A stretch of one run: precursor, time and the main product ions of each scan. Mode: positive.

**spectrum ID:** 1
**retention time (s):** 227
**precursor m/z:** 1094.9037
# m/e | RA
376.3413 | 3
377.3478 | 4
378.2893 | 26
557.4415 | 100
557.9448 | 9
736.5948 | 35
915.7496 | 8
$$$$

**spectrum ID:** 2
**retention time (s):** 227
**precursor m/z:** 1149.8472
# m/e | RA
663.5223 | 4
681.5314 | 4
755.5680 | 19
791.5452 | 100
1149.8519 | 12
$$$$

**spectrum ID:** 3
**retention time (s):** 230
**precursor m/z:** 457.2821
# m/e | RA
323.2259 | 100
341.2361 | 11
397.2615 | 11
457.2834 | 86
$$$$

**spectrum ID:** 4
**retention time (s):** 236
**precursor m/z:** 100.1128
# m/e | RA
53.0416 | 5
55.0574 | 100
83.0874 | 66
100.1145 | 51
$$$$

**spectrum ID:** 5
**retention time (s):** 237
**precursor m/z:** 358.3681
# m/e | RA
70.0650 | 1
88.0790 | 1
98.9803 | 1
102.0915 | 1
256.9638 | 2
340.3551 | 5
341.0944 | 12
358.3682 | 100
$$$$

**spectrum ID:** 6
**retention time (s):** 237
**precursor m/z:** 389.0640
# m/e | RA
116.9681 | 29
134.9785 | 4
195.0359 | 100
371.0536 | 21
389.0654 | 7
$$$$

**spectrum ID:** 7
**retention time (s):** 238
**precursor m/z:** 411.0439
# m/e | RA
149.0245 | 10
217.0176 | 100
232.9885 | 8
293.0050 | 5
394.2300 | 11
411.0496 | 27
$$$$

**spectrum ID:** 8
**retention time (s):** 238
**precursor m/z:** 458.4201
# m/e | RA
100.1129 | 100
232.9766 | 5
315.1834 | 10
323.2211 | 52
324.2291 | 94
324.2515 | 13
341.2415 | 6
342.2408 | 13
346.9448 | 10
379.2254 | 7
381.2936 | 9
398.2643 | 29
458.4172 | 61
$$$$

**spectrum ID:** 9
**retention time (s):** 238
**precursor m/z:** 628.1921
# m/e | RA
207.0316 | 5
223.0626 | 30
241.0713 | 4
266.9987 | 20
281.0522 | 20
297.0836 | 9
341.0179 | 19
355.0694 | 93
371.1015 | 100
429.0887 | 15
445.1189 | 28
593.1527 | 9
611.1626 | 6
628.1899 | 54
$$$$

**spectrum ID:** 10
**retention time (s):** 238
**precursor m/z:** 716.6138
# m/e | RA
358.3074 | 100
381.2974 | 33
$$$$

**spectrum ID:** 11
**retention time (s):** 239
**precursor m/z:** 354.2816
# m/e | RA
59.0516 | 4
69.0707 | 4
81.0710 | 5
83.0854 | 3
95.0870 | 5
103.0756 | 10
136.1177 | 3
175.1340 | 7
233.9818 | 3
273.2599 | 3
302.2952 | 13
319.3047 | 4
320.3024 | 51
337.3300 | 100
$$$$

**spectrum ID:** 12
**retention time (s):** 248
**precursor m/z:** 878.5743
# m/e | RA
415.1729 | 7
471.2373 | 10
527.2977 | 21
563.2255 | 7
581.2357 | 10
583.3574 | 3
583.3837 | 2
619.2635 | 1
619.3003 | 3
637.3015 | 15
675.3512 | 10
693.3654 | 16
731.4199 | 11
749.4275 | 20
805.4849 | 7
818.2859 | 2
843.5347 | 2
878.5797 | 100
$$$$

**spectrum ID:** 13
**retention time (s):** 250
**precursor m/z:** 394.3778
# m/e | RA
59.0637 | 100
59.0853 | 4
149.0213 | 9
150.0223 | 14
150.0341 | 4
151.0274 | 16
152.0318 | 6
195.0332 | 4
195.1221 | 25
232.9857 | 29
250.9881 | 8
282.1646 | 5
293.0012 | 22
376.3643 | 6
394.3781 | 41
$$$$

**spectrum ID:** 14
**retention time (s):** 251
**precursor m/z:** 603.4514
# m/e | RA
59.0623 | 12
149.0741 | 1
338.3052 | 2
415.3364 | 29
415.3607 | 1
483.3123 | 1
483.3419 | 2
527.3870 | 11
527.4009 | 3
543.3327 | 5
544.3438 | 14
545.3834 | 2
545.4025 | 8
603.4489 | 100
$$$$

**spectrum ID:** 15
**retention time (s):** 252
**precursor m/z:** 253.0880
# m/e | RA
59.0630 | 36
116.9680 | 63
134.9792 | 4
195.0357 | 100
253.0878 | 11
$$$$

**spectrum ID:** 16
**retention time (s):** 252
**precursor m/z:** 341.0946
# m/e | RA
57.0704 | 3
65.0381 | 3
71.0898 | 3
118.9188 | 2
145.1031 | 1
152.0591 | 4
171.0548 | 6
228.0939 | 3
228.1046 | 1
265.0857 | 6
285.2786 | 1
324.3155 | 9
324.3271 | 9
341.0966 | 100
$$$$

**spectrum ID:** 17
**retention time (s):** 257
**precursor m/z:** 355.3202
# m/e | RA
59.0646 | 6
103.0715 | 8
103.0847 | 6
104.0799 | 3
165.0664 | 5
234.9059 | 9
250.9629 | 6
255.1387 | 6
282.2955 | 13
295.0055 | 16
320.2957 | 3
321.3056 | 7
338.3113 | 11
338.3422 | 35
355.3212 | 100
$$$$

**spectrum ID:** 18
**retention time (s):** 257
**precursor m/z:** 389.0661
# m/e | RA
116.9681 | 30
134.9785 | 4
195.0357 | 100
371.0549 | 21
389.0654 | 6
$$$$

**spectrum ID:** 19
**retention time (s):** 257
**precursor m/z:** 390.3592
# m/e | RA
57.0713 | 5
71.0889 | 4
81.0723 | 4
95.0885 | 3
116.9677 | 24
117.9706 | 5
195.0356 | 24
196.0388 | 35
263.2778 | 7
281.2840 | 25
299.2967 | 7
311.2789 | 3
329.9632 | 4
341.2975 | 3
355.3203 | 100
372.0583 | 21
373.3297 | 54
390.3574 | 13
$$$$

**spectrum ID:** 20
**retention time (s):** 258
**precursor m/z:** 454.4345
# m/e | RA
59.0619 | 19
59.0698 | 3
141.0938 | 7
149.0228 | 27
165.1825 | 11
283.1676 | 11
301.1360 | 7
339.2790 | 4
339.2920 | 8
345.3172 | 23
394.3915 | 17
394.4168 | 21
395.2988 | 4
411.9603 | 8
413.2653 | 100
419.2392 | 30
437.2691 | 28
437.3340 | 13
$$$$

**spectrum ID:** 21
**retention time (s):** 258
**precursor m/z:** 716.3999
# m/e | RA
119.0851 | 20
225.1002 | 5
421.2140 | 3
431.2255 | 56
563.2729 | 52
563.2820 | 8
565.2831 | 12
565.2933 | 39
601.5189 | 4
654.1813 | 12
681.4867 | 4
699.3309 | 13
699.3671 | 90
699.4028 | 42
699.5287 | 4
716.3955 | 100
$$$$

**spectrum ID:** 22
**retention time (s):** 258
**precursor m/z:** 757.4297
# m/e | RA
59.0632 | 2
574.4796 | 3
739.5020 | 1
757.4248 | 100
$$$$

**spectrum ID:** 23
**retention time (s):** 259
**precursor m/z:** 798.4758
# m/e | RA
100.1141 | 1
119.0844 | 2
263.1208 | 1
271.1377 | 1
285.1653 | 2
391.2774 | 6
431.2282 | 1
479.1914 | 1
521.4493 | 12
539.3019 | 1
563.2938 | 1
699.3427 | 1
699.3710 | 14
738.1267 | 1
738.3459 | 4
780.5591 | 2
789.5247 | 1
798.4745 | 100
$$$$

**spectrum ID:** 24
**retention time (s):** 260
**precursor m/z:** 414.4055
# m/e | RA
59.0633 | 100
100.1147 | 11
148.8851 | 5
232.9788 | 15
232.9906 | 6
233.9847 | 7
271.1635 | 4
292.9995 | 14
293.0123 | 9
293.1667 | 9
294.0034 | 10
294.0227 | 4
302.1381 | 7
336.3446 | 7
354.2326 | 8
396.3109 | 5
397.2982 | 6
414.4026 | 95
$$$$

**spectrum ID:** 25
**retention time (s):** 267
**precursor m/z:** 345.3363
# m/e | RA
59.0641 | 21
71.0830 | 3
116.9666 | 3
181.0155 | 39
262.9728 | 13
328.0782 | 100
328.1058 | 15
328.2038 | 26
328.2866 | 4
345.3361 | 4
$$$$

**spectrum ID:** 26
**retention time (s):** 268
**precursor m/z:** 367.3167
# m/e | RA
59.0633 | 8
116.9670 | 1
195.0377 | 4
202.0557 | 1
263.0229 | 4
280.0930 | 2
280.1073 | 2
307.9723 | 1
309.0372 | 13
350.3047 | 1
367.3179 | 100
$$$$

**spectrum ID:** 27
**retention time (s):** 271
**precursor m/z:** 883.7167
# m/e | RA
117.0926 | 4
175.1327 | 7
233.1718 | 8
291.2171 | 11
349.2584 | 6
599.4334 | 100
866.6863 | 40
883.7144 | 78
$$$$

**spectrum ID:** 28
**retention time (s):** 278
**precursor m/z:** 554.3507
# m/e | RA
217.0181 | 100
355.0695 | 3
360.3261 | 5
554.3535 | 26
$$$$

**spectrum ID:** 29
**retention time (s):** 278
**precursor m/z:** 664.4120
# m/e | RA
100.1112 | 4
327.0791 | 100
338.3408 | 14
490.0655 | 3
527.2272 | 3
549.4748 | 4
549.5002 | 7
604.3470 | 4
606.4415 | 7
$$$$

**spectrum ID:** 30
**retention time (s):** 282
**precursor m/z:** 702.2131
# m/e | RA
73.0496 | 2
207.0337 | 3
223.0635 | 13
266.9994 | 13
281.0514 | 19
297.0819 | 11
315.0917 | 3
341.0185 | 28
355.0695 | 61
371.1014 | 60
429.0885 | 42
445.1200 | 41
503.1042 | 2
519.1409 | 3
651.1443 | 2
667.1769 | 14
685.1887 | 3
702.2112 | 100
$$$$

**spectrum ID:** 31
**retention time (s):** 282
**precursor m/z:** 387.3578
# m/e | RA
57.0724 | 4
71.0876 | 5
85.1010 | 3
95.0866 | 5
109.1014 | 4
193.0199 | 3
195.0365 | 4
295.3010 | 22
313.3124 | 8
369.3363 | 100
$$$$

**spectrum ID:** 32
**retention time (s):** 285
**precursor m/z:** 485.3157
# m/e | RA
351.2580 | 100
365.2706 | 6
369.2761 | 5
425.2981 | 22
485.3155 | 73
$$$$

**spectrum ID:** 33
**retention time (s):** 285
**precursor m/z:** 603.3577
# m/e | RA
217.0168 | 100
237.9944 | 6
409.3330 | 6
543.2092 | 13
543.2815 | 13
544.3331 | 10
603.3614 | 69
$$$$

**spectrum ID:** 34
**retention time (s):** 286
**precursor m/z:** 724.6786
# m/e | RA
103.0874 | 4
104.0695 | 4
184.0753 | 10
303.3042 | 6
321.3125 | 4
338.3420 | 100
369.3308 | 9
487.3369 | 6
604.3469 | 5
609.4735 | 3
621.2942 | 4
621.3160 | 5
621.3387 | 3
622.3119 | 6
623.3157 | 10
683.2221 | 13
707.4474 | 7
724.6746 | 14
$$$$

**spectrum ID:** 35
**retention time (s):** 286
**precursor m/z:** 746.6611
# m/e | RA
125.1078 | 4
184.0751 | 7
184.0901 | 3
360.3236 | 41
409.3295 | 100
605.5517 | 6
631.5657 | 6
746.6567 | 18
$$$$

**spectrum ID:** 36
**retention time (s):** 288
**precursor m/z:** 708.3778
# m/e | RA
88.0772 | 11
335.1748 | 1
453.1238 | 1
509.1855 | 2
565.2458 | 1
621.3104 | 15
643.2937 | 1
706.1033 | 1
708.3774 | 100
$$$$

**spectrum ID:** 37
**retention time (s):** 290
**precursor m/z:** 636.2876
# m/e | RA
100.1119 | 6
521.4471 | 13
621.3053 | 100
$$$$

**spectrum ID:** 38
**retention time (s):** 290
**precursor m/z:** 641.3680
# m/e | RA
511.1916 | 11
512.1944 | 16
567.2543 | 6
568.2561 | 16
623.3173 | 5
624.3204 | 100
$$$$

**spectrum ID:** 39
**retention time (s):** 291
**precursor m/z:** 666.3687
# m/e | RA
433.1585 | 3
509.1856 | 11
565.2449 | 7
621.3099 | 86
666.3669 | 100
$$$$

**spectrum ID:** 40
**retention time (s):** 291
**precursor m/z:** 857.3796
# m/e | RA
116.9676 | 3
195.0362 | 22
237.0828 | 100
385.2766 | 4
671.5004 | 4
672.5070 | 27
857.3826 | 42
$$$$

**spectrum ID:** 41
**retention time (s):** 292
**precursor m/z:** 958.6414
# m/e | RA
338.3426 | 3
509.1878 | 11
565.2479 | 12
621.3085 | 100
958.6375 | 52
$$$$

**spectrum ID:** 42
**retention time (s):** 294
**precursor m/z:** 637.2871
# m/e | RA
335.1775 | 3
509.1841 | 20
517.2848 | 4
525.1823 | 3
565.2529 | 21
581.2471 | 17
621.3102 | 100
$$$$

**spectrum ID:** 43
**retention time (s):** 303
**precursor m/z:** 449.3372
# m/e | RA
59.0630 | 100
116.9708 | 13
195.0406 | 19
244.8231 | 9
254.9982 | 11
255.0113 | 7
273.0092 | 3
330.9409 | 6
346.9206 | 4
346.9409 | 4
350.0940 | 4
368.3361 | 5
372.9846 | 6
388.9733 | 8
431.0187 | 8
431.0312 | 15
432.3036 | 3
449.3404 | 98
$$$$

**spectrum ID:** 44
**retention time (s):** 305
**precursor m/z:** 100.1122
# m/e | RA
53.0420 | 3
55.0576 | 100
83.0878 | 74
100.1146 | 53
$$$$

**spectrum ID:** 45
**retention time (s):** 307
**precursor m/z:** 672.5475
# m/e | RA
119.0874 | 2
195.0371 | 4
237.1610 | 2
307.2329 | 2
317.2311 | 3
325.2496 | 2
335.2381 | 4
353.2509 | 4
366.3357 | 5
414.3004 | 8
432.3111 | 29
443.3672 | 16
459.2789 | 3
521.3708 | 4
555.4207 | 11
573.4218 | 4
655.4452 | 6
672.5547 | 100
$$$$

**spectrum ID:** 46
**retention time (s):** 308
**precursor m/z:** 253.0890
# m/e | RA
59.0631 | 43
116.9687 | 69
134.9790 | 5
195.0367 | 100
253.0898 | 11
$$$$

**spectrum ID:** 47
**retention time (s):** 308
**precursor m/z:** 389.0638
# m/e | RA
116.9686 | 29
134.9785 | 4
195.0363 | 100
371.0551 | 19
389.0661 | 6
$$$$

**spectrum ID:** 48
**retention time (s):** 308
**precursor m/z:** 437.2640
# m/e | RA
59.0633 | 81
88.0734 | 10
100.1155 | 33
116.9655 | 11
127.1489 | 16
149.0253 | 53
150.0191 | 9
150.0312 | 9
195.0356 | 19
196.0436 | 5
256.9671 | 69
276.1622 | 12
298.8767 | 6
392.2834 | 7
420.2583 | 29
420.3170 | 100
420.3554 | 43
$$$$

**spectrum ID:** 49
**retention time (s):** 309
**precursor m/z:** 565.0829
# m/e | RA
116.9694 | 4
195.0361 | 23
310.9969 | 4
329.0064 | 13
353.0470 | 3
371.0540 | 100
565.0807 | 10
$$$$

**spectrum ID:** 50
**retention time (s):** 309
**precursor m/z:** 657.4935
# m/e | RA
59.0621 | 19
119.0867 | 2
195.0361 | 11
310.0528 | 4
469.3774 | 32
469.4093 | 6
581.4327 | 14
581.4536 | 10
599.4458 | 14
640.4340 | 11
657.4858 | 100
$$$$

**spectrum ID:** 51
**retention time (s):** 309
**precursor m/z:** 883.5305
# m/e | RA
313.2630 | 2
313.2844 | 2
623.5024 | 74
697.4995 | 7
698.5187 | 41
823.4587 | 3
883.5242 | 100
$$$$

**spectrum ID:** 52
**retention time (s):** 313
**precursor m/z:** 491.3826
# m/e | RA
59.0634 | 100
100.1138 | 27
195.0390 | 29
414.3296 | 12
456.3577 | 17
491.3853 | 99
$$$$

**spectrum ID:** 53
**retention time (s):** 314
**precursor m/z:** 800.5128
# m/e | RA
59.0632 | 8
184.0715 | 15
285.2427 | 43
313.2784 | 50
339.2905 | 5
417.1771 | 6
523.4500 | 6
523.4711 | 100
523.5068 | 39
541.5344 | 3
638.5731 | 14
720.5553 | 72
740.5251 | 4
783.5519 | 4
800.5056 | 31
$$$$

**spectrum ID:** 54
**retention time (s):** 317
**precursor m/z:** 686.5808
# m/e | RA
59.0626 | 5
184.0751 | 18
195.0280 | 6
195.0389 | 5
253.0894 | 7
262.0541 | 46
413.2516 | 18
434.3130 | 19
497.3837 | 10
545.4636 | 100
645.3016 | 11
$$$$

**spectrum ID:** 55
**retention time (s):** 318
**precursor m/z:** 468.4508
# m/e | RA
59.0628 | 100
89.0627 | 4
133.0841 | 8
195.1524 | 5
283.1772 | 8
380.3860 | 10
450.4491 | 4
451.3493 | 15
451.4861 | 7
468.4525 | 99
$$$$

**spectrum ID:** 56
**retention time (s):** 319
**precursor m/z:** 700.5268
# m/e | RA
146.9869 | 4
184.0806 | 6
185.0789 | 2
280.2630 | 67
282.2806 | 53
285.0212 | 4
306.2792 | 16
308.2911 | 6
574.4722 | 5
603.4463 | 6
698.2523 | 4
700.5249 | 100
$$$$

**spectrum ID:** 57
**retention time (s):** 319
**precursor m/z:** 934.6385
# m/e | RA
415.1755 | 11
471.2372 | 13
527.3000 | 22
563.2275 | 6
581.2376 | 13
583.3619 | 6
619.2889 | 8
637.2994 | 19
639.4260 | 5
675.3509 | 12
693.3613 | 26
731.4130 | 18
749.4246 | 41
787.4760 | 5
805.4867 | 14
843.5405 | 3
861.5491 | 6
934.6359 | 100
$$$$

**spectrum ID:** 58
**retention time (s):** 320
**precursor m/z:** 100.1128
# m/e | RA
53.0425 | 4
54.8909 | 4
55.0577 | 100
83.0879 | 75
100.1148 | 55
$$$$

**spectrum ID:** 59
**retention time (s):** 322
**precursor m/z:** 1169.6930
# m/e | RA
195.0358 | 8
253.0890 | 38
975.6606 | 100
1169.7080 | 36
$$$$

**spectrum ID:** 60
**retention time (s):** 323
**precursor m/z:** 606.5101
# m/e | RA
59.0607 | 28
104.1053 | 30
116.9813 | 13
184.0757 | 93
195.0348 | 100
588.4062 | 29
588.4296 | 51
$$$$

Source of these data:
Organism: Mus musculus
Sample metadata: strain: BL6 (C57BL/6J); treatment: control diet; time: 36 weeks of age; material: sciatic nerve; genotype: wild type; method: QTOF positive mode
Dataset: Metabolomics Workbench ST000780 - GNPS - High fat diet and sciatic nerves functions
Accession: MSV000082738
